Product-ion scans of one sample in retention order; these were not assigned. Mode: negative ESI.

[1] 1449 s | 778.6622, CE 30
# +++ (>50%)
87.0094 / 127.0411 / 145.0516
# ++ (10-50%)
54.9079 / 144.9925 / 255.2328 / 267.0522 / 344.1072 / 421.3639 / 438.3709 / 581.9344 / 582.2877 / 588.8134

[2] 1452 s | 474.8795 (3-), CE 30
# +++ (>50%)
100.4099 / 117.8196 / 142.2167 / 162.3264 / 165.3819 / 248.7223 / 460.4825 / 477.9660 / 501.5436 / 582.8621 / 761.8427 / 858.3615 / 1107.6575

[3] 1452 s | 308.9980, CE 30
# +++ (>50%)
204.9897
# ++ (10-50%)
224.9962 / 245.0014
# + (<10%)
58.0768 / 59.0136 / 61.0749 / 74.9782 / 139.0843 / 173.0463 / 186.1148 / 308.9966

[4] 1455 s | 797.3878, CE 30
# +++ (>50%)
61.9882

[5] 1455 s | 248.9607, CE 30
# +++ (>50%)
112.9867
# + (<10%)
154.9747 / 160.9913 / 164.9974

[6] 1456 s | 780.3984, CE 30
# +++ (>50%)
113.0473 / 213.8068 / 256.8435 / 276.1046 / 437.7018 / 578.2482

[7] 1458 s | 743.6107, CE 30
# +++ (>50%)
140.0128
# ++ (10-50%)
78.9593 / 743.6094
# + (<10%)
90.1241 / 93.0420 / 151.0214 / 221.7645 / 250.1432 / 281.2477 / 323.2960 / 382.1825 / 405.4716 / 405.7937

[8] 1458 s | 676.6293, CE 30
# +++ (>50%)
68.9230 / 76.0966 / 79.8911 / 186.1438 / 198.1626 / 542.9767 / 664.2151

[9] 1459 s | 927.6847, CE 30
# +++ (>50%)
112.9867
# ++ (10-50%)
279.2332 / 799.6713
# + (<10%)
78.9595 / 105.9500 / 224.0751 / 305.8345 / 307.7166 / 309.3020 / 408.0362 / 474.7957 / 502.0117 / 600.5184 / 674.8643 / 699.5232 / 724.0017 / 758.7333 / 856.7883 / 893.1810

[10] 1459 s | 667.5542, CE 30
# +++ (>50%)
89.0695 / 93.1316 / 151.1464 / 269.8489 / 271.8926 / 279.1587 / 331.1430

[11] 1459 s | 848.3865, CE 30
# +++ (>50%)
61.9882 / 112.9867 / 227.2025
# ++ (10-50%)
68.9957 / 110.0378 / 156.8484 / 194.1664 / 195.2300 / 228.2050 / 255.2330 / 256.2366 / 257.2271 / 263.9615 / 301.2173 / 408.4848 / 476.8080 / 542.7957 / 604.2473 / 617.2096 / 735.7758 / 825.8088
# + (<10%)
85.0547 / 87.0737

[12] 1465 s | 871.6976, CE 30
# +++ (>50%)
168.0439 / 811.6739
# ++ (10-50%)
78.9593 / 281.2486 / 812.6772
# + (<10%)
71.0464 / 122.9864 / 152.9970 / 253.2178 / 365.3424

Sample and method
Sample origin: Homo sapiens
Mass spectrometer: Thermo Q Exactive Orbitrap
This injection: strain: MiaPaCa-2; extract: methanol/MTBE/water lipid extraction (upper MTBE phase); material: pancreatic cancer cells; chromatography: Reversed phase; Cadenza CD-C18 HPLC column (3.0 μm) 2.0 mm i.d. x 150 mm length (Imtakt, CD025)
Dataset: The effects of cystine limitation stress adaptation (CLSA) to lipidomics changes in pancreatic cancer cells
